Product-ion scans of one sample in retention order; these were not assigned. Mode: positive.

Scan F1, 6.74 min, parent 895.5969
STRONG (above 20% of base peak): m/z 895.5948
WEAK (below 20%): m/z 284.2769

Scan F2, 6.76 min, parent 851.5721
STRONG (above 20% of base peak): m/z 851.5703
WEAK (below 20%): m/z 849.5909

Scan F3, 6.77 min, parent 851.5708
STRONG (above 20% of base peak): m/z 851.5702
WEAK (below 20%): m/z 283.2625, 284.2711, 361.1754

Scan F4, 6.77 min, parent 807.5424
STRONG (above 20% of base peak): m/z 807.5435
WEAK (below 20%): m/z 284.2638, 552.5417, 805.5641

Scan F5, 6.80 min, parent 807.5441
STRONG (above 20% of base peak): m/z 807.5445
WEAK (below 20%): m/z 173.0764, 265.1132, 284.2638, 552.5358, 581.2404, 637.2927, 659.2869, 660.2966, 727.2109, 729.1955, 747.2188, 805.5746

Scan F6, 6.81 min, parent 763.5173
STRONG (above 20% of base peak): m/z 763.5172
WEAK (below 20%): m/z 184.0715, 284.2708

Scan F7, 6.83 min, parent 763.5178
STRONG (above 20% of base peak): m/z 763.5188
WEAK (below 20%): m/z 184.0730, 283.2697, 464.2838, 760.4777, 760.9805

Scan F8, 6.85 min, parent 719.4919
STRONG (above 20% of base peak): m/z 719.4910
WEAK (below 20%): m/z 717.4657

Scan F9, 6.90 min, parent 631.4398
STRONG (above 20% of base peak): m/z 631.4400
WEAK (below 20%): m/z 295.1919, 301.2130, 313.2038, 329.2821, 375.2028, 629.4393

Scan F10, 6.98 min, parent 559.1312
STRONG (above 20% of base peak): m/z 559.1309
WEAK (below 20%): m/z 74.0505, 145.1007, 195.0995, 223.0638, 227.0376, 267.9981, 283.0462, 299.0625, 357.0765, 358.0674, 557.3818, 557.4375

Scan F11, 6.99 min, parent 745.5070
STRONG (above 20% of base peak): m/z 745.5045
WEAK (below 20%): m/z 164.9218, 638.6221

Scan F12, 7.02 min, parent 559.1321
STRONG (above 20% of base peak): m/z 559.1303
WEAK (below 20%): m/z 184.8889, 185.1365, 339.2495, 557.4371

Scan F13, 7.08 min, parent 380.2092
STRONG (above 20% of base peak): m/z 131.0005, 142.9987, 152.9977, 167.0359, 170.9951, 172.9914, 174.9921, 181.0528, 184.9883, 185.0105, 187.0054, 189.0056, 195.0689, 198.9993, 199.0273, 203.0214, 337.1797
WEAK (below 20%): m/z 153.0225, 155.0147, 169.0020, 186.9831, 191.0013

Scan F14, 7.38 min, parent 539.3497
STRONG (above 20% of base peak): m/z 539.3508
WEAK (below 20%): m/z 123.1217, 214.1218, 256.2611, 282.2766, 283.2647, 311.2913, 312.2903, 495.2529

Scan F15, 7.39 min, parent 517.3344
STRONG (above 20% of base peak): m/z 517.3355
WEAK (below 20%): m/z 311.2977, 346.7881, 515.3704

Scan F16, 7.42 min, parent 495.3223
STRONG (above 20% of base peak): m/z 495.3218
WEAK (below 20%): m/z 184.8895

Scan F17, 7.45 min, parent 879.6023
STRONG (above 20% of base peak): m/z 879.6008
WEAK (below 20%): m/z 312.2929, 877.5854

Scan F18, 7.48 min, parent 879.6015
STRONG (above 20% of base peak): m/z 879.6016
WEAK (below 20%): m/z 311.2931, 312.2969, 877.5851

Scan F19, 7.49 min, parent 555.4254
STRONG (above 20% of base peak): m/z 555.4240
WEAK (below 20%): m/z 135.1182, 142.9389, 184.8894, 255.2153, 257.2610, 291.2402, 307.2638, 551.6528, 552.6369, 553.6413

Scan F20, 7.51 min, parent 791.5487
STRONG (above 20% of base peak): m/z 791.5491
WEAK (below 20%): m/z 184.0728, 311.2958, 312.2973

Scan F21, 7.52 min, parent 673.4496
STRONG (above 20% of base peak): m/z 673.4505
WEAK (below 20%): m/z 335.1545, 407.1846, 615.4456, 639.4558, 671.4849, 671.5751

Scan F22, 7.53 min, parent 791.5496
STRONG (above 20% of base peak): m/z 791.5487
WEAK (below 20%): m/z 184.0738, 311.2932, 789.5290

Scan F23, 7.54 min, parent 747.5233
STRONG (above 20% of base peak): m/z 747.5226

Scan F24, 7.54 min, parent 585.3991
STRONG (above 20% of base peak): m/z 585.3965
WEAK (below 20%): m/z 119.0874, 184.8906, 221.1579, 255.2343, 261.1346, 299.1394, 300.1456, 319.1381, 320.1355, 324.2718, 455.9928, 527.3965, 528.3977, 558.0192, 559.0253, 582.6032

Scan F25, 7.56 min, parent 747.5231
STRONG (above 20% of base peak): m/z 747.5229
WEAK (below 20%): m/z 311.2958

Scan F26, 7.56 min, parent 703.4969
STRONG (above 20% of base peak): m/z 703.4970

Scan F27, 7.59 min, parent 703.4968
STRONG (above 20% of base peak): m/z 703.4971
WEAK (below 20%): m/z 195.0026

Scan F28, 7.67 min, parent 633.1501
STRONG (above 20% of base peak): m/z 633.1479
WEAK (below 20%): m/z 149.0428, 223.0655, 224.0643, 225.0578, 266.9989, 281.0487, 282.0580, 283.0528, 285.0104, 299.0662, 300.0694, 301.0631, 335.1455, 355.0718, 355.1854, 356.0720, 357.0684, 358.0718, 361.0245, 373.0967, 631.4723

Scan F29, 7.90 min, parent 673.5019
STRONG (above 20% of base peak): m/z 671.4905, 673.5002
WEAK (below 20%): m/z 161.1311, 227.1311, 279.2364, 303.2971, 321.3112, 322.3193, 338.3450, 355.2599, 393.2564, 639.4588, 640.4742, 641.4772, 655.4702, 657.5172, 658.5134

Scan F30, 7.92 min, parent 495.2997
STRONG (above 20% of base peak): m/z 495.2999
WEAK (below 20%): m/z 410.7346, 493.2331

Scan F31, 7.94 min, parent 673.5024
STRONG (above 20% of base peak): m/z 673.5029
WEAK (below 20%): m/z 121.1021, 184.8849, 245.2253, 355.2645, 361.2322, 393.2604, 508.2422, 639.4637, 641.4280, 655.4863, 671.4894

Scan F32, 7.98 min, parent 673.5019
STRONG (above 20% of base peak): m/z 673.5006
WEAK (below 20%): m/z 263.2398, 264.2438, 281.2502, 355.2779, 395.2765, 639.4553, 657.5004, 671.4904

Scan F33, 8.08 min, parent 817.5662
STRONG (above 20% of base peak): m/z 817.5618
WEAK (below 20%): m/z 184.0755, 267.2892, 634.6443, 635.6591, 675.5143, 814.5741, 815.5298

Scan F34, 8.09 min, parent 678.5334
STRONG (above 20% of base peak): m/z 361.2327, 675.5130, 676.5188, 678.5311
WEAK (below 20%): m/z 149.1337, 161.1300, 357.2850, 359.2260, 508.2451, 508.5111, 509.2571, 538.5211, 639.4515, 640.4664, 641.4769, 643.4308, 675.5971, 676.5880

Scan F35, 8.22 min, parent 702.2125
STRONG (above 20% of base peak): m/z 223.0635, 299.0621, 341.0168, 355.0700, 356.0694, 359.0295, 429.0881
WEAK (below 20%): m/z 149.0459, 224.0650, 225.0436, 267.0013, 281.0527, 282.0516, 285.0075, 300.0608, 357.0677, 360.0305, 371.1000, 372.1045, 373.0961, 430.0862, 431.0894

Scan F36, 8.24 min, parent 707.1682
STRONG (above 20% of base peak): m/z 707.1675
WEAK (below 20%): m/z 184.0738, 223.0642, 268.0010, 282.0482, 285.0082, 287.0058, 299.0623, 301.0637, 341.0190, 342.0194, 355.0703, 356.0698, 357.0675, 358.0676, 359.0294, 371.1016, 373.0963, 429.0882, 431.0888, 534.5280, 705.5653

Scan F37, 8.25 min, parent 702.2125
STRONG (above 20% of base peak): m/z 223.0642, 281.0511, 285.0113, 299.0628, 341.0190, 355.0704, 356.0716, 359.0249, 429.0862
WEAK (below 20%): m/z 73.0500, 149.0457, 207.0294, 266.9979, 282.0542, 301.0597, 342.0200, 357.0677, 360.0258, 371.1001, 443.3114, 445.1353, 663.4481

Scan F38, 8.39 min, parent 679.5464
STRONG (above 20% of base peak): m/z 676.5182, 677.4724, 677.5320, 679.5488
WEAK (below 20%): m/z 148.0023, 264.2643, 339.1556, 357.2772, 361.2308, 395.2708, 495.2560, 508.5024, 509.5114, 623.4174, 641.4905

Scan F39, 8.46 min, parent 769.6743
STRONG (above 20% of base peak): m/z 179.0010, 194.9951, 213.0072, 769.6735
WEAK (below 20%): m/z 164.9852, 180.0009, 180.9803, 196.0010, 197.0133, 198.9911, 210.9897, 215.0053, 229.0012, 281.1072, 321.2385, 414.2951, 435.2506, 435.2795, 464.2793, 488.2776, 599.4630, 601.4831

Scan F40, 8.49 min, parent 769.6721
STRONG (above 20% of base peak): m/z 179.0010, 194.9979, 769.6744
WEAK (below 20%): m/z 164.9844, 180.0014, 180.9811, 197.0099, 210.9917, 213.0064, 214.9888, 228.9998, 249.0838, 267.0884, 281.1071, 414.3039, 435.2763, 488.2864, 489.2986, 599.4617, 600.4697, 601.4840, 767.6103

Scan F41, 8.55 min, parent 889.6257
STRONG (above 20% of base peak): m/z 889.6221

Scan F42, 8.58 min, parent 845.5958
STRONG (above 20% of base peak): m/z 845.5955
WEAK (below 20%): m/z 227.2008, 228.2035, 675.5140, 676.5257, 841.5801, 841.9059, 842.5853, 843.5742, 843.6377

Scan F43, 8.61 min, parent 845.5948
STRONG (above 20% of base peak): m/z 845.5930
WEAK (below 20%): m/z 675.5148, 677.5291, 842.2390, 843.5851

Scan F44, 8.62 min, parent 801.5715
STRONG (above 20% of base peak): m/z 801.5700
WEAK (below 20%): m/z 135.1164, 227.2023, 228.2027, 625.4229, 799.5944, 799.6318

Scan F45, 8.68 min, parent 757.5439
STRONG (above 20% of base peak): m/z 757.5434
WEAK (below 20%): m/z 147.1177, 184.0741, 227.2021, 309.2578, 754.4826, 754.6138, 755.5266, 755.6055

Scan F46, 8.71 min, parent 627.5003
STRONG (above 20% of base peak): m/z 335.2379, 353.2487, 624.0355
WEAK (below 20%): m/z 95.0858, 157.1025, 217.1591, 227.1412, 229.1630, 237.1649, 261.1479, 264.2665, 317.2223, 325.2554, 336.2396, 354.2533, 355.0714, 371.2561, 542.0115, 560.0163, 625.0375, 625.4178, 627.5010

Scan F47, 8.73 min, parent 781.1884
STRONG (above 20% of base peak): m/z 781.1866
WEAK (below 20%): m/z 223.0646, 281.0530, 282.0524, 285.0074, 286.0073, 299.0632, 300.0635, 301.0606, 341.0183, 343.0202, 355.0703, 356.0708, 357.0692, 358.0662, 359.0330, 360.0267, 361.0278, 371.1029, 372.1061, 373.0996, 431.0867

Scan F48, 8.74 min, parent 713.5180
STRONG (above 20% of base peak): m/z 713.5161
WEAK (below 20%): m/z 195.0037, 195.0999, 227.2019, 245.1579, 284.8127, 306.2769, 317.2099, 430.3000, 710.4577, 711.4657, 711.5430, 711.6082

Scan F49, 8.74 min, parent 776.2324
STRONG (above 20% of base peak): m/z 223.0643, 281.0520, 299.0633, 355.0702, 356.0710, 359.0279, 371.1020
WEAK (below 20%): m/z 73.0470, 149.0450, 224.0651, 225.0430, 266.9995, 285.0090, 297.0820, 300.0631, 341.0179, 342.0168, 357.0663, 360.0314, 372.1016, 429.0873, 430.0898

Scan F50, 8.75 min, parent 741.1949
STRONG (above 20% of base peak): m/z 147.0672, 149.0450, 207.0333, 221.0841, 225.0422, 239.0950, 281.0519, 282.0529, 299.0621, 300.0629, 341.0180, 355.0705, 359.0282, 360.0329, 415.0359, 416.0389
WEAK (below 20%): m/z 150.0460, 167.0544, 301.0592, 326.9629, 344.9767, 417.0329

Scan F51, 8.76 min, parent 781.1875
STRONG (above 20% of base peak): m/z 781.1862
WEAK (below 20%): m/z 223.0637, 225.0610, 266.9963, 281.0513, 282.0545, 286.0138, 299.0627, 341.0163, 355.0706, 356.0708, 357.0685, 359.0284, 359.0728, 360.0389, 361.0318, 371.0999, 373.1013, 429.0872, 431.0833, 486.2593, 502.2548

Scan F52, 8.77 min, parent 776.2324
STRONG (above 20% of base peak): m/z 223.0639, 285.0128, 299.0622, 355.0707, 356.0720
WEAK (below 20%): m/z 73.0468, 149.0448, 207.0299, 224.0657, 266.9970, 281.0508, 282.0500, 341.0200, 357.0671, 359.0287, 360.0289, 371.1004, 372.1029, 373.0970, 429.0879, 430.0901, 431.0925

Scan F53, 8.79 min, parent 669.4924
STRONG (above 20% of base peak): m/z 669.4909
WEAK (below 20%): m/z 284.8138, 285.8209, 289.2187, 311.2977, 335.2375, 355.2640, 356.2686, 371.2516, 667.4261, 667.4951

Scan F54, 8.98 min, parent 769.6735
STRONG (above 20% of base peak): m/z 164.9857, 179.0018, 194.9951, 197.0139, 213.0067, 769.6732
WEAK (below 20%): m/z 165.9872, 180.0036, 180.9838, 195.9929, 196.9768, 198.9917, 210.9907, 211.9916, 214.9831, 229.0038, 249.0788, 263.0936, 321.2431, 435.2740, 449.2946, 488.2745

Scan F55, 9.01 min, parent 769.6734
STRONG (above 20% of base peak): m/z 179.0011, 194.9979, 197.0087, 769.6716
WEAK (below 20%): m/z 164.9859, 165.9849, 180.0028, 180.9823, 182.9948, 195.9987, 196.9721, 198.9920, 210.9885, 213.0087, 228.9995, 249.0764, 267.0888, 281.1107, 435.2851, 436.2786, 601.4776, 766.6248

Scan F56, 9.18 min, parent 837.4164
STRONG (above 20% of base peak): m/z 669.5061, 670.5072
WEAK (below 20%): m/z 355.0660, 671.5154, 672.5140

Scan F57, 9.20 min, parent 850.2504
STRONG (above 20% of base peak): m/z 223.0646, 299.0616, 355.0711, 356.0714, 359.0278, 371.1002, 429.0879
WEAK (below 20%): m/z 149.0451, 225.0417, 267.0001, 281.0544, 285.0087, 297.0819, 300.0632, 341.0173, 357.0691, 360.0289, 372.0981, 430.0880, 431.0894, 445.1210, 446.1176

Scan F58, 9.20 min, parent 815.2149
STRONG (above 20% of base peak): m/z 149.0435, 221.0848, 239.0957, 281.0520, 299.0620, 355.0706, 356.0714, 357.0692, 359.0276
WEAK (below 20%): m/z 147.0653, 222.0840, 225.0426, 267.0004, 282.0503, 285.0104, 300.0620, 301.0607, 341.0185, 360.0299, 415.0343, 416.0379, 429.0859

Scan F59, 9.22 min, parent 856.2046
STRONG (above 20% of base peak): m/z 357.0676, 856.2081
WEAK (below 20%): m/z 224.0659, 225.0585, 268.9991, 281.0475, 283.0521, 285.0110, 286.0098, 299.0617, 301.0580, 355.0707, 356.0721, 358.0712, 359.0330, 360.0272, 361.0317, 371.1048, 372.1020, 373.1011, 430.0927, 431.0865

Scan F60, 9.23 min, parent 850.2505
STRONG (above 20% of base peak): m/z 281.0524, 299.0614, 355.0706, 356.0719, 357.0674, 359.0285, 371.1006, 429.0893
WEAK (below 20%): m/z 223.0622, 225.0461, 266.9992, 282.0520, 285.0098, 286.0102, 300.0646, 341.0192, 342.0180, 360.0294, 372.1015, 430.0890, 431.0859, 445.1226

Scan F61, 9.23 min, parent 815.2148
STRONG (above 20% of base peak): m/z 149.0456, 221.0845, 239.0943, 281.0511, 299.0620, 355.0688, 356.0691, 357.0662, 359.0275
WEAK (below 20%): m/z 73.0480, 167.0554, 240.0981, 266.9965, 282.0524, 285.0082, 300.0620, 301.0625, 341.0183, 344.9778, 400.9869, 415.0370, 429.0864

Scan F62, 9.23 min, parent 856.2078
STRONG (above 20% of base peak): m/z 355.0716, 356.0694, 357.0666, 856.2066
WEAK (below 20%): m/z 223.0649, 225.0427, 226.0619, 281.0525, 283.0505, 299.0583, 300.0586, 301.0513, 341.0247, 358.0690, 359.0315, 361.0248, 362.0239, 371.0989, 372.0967, 373.1027, 431.0905, 695.5193

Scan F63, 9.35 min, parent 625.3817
STRONG (above 20% of base peak): m/z 622.0286, 623.0316
WEAK (below 20%): m/z 289.9433, 331.9545, 351.9600, 393.9715, 413.9766, 415.9727, 455.9874, 475.9930, 477.9899, 540.0057, 541.0092, 558.0174
